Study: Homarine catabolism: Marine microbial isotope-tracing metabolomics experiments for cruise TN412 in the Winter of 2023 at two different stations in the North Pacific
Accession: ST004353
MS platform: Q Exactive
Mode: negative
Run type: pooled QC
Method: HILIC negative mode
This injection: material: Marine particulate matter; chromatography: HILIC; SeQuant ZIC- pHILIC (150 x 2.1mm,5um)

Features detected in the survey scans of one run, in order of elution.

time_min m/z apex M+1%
24.82 717.445 3.9e5 -
24.82 694.807 3.7e5 -
24.82 710.117 3.5e5 -
24.82 100.039 3.4e5 -
24.82 473.860 3.3e5 -
24.82 730.785 3.1e5 -
24.82 261.918 2.9e5 -
24.82 101.035 2.8e5 -
24.82 644.298 2.6e5 -
24.84 689.447 4.3e5 -
24.84 652.817 3.6e5 -
24.84 838.391 2.9e5 -
24.84 111.974 2.2e5 -
24.85 803.407 2.6e5 -
24.85 739.427 2.3e5 -
24.87 237.932 2.8e5 -
24.88 270.929 3.4e5 -
24.88 822.753 3.4e5 -
24.88 795.408 2.4e5 -
24.88 207.953 2.2e5 -
24.93 549.818 3.3e5 -
24.93 87.019 1.9e5 -
24.93 101.060 1.7e5 -
24.93 115.050 1.3e5 -
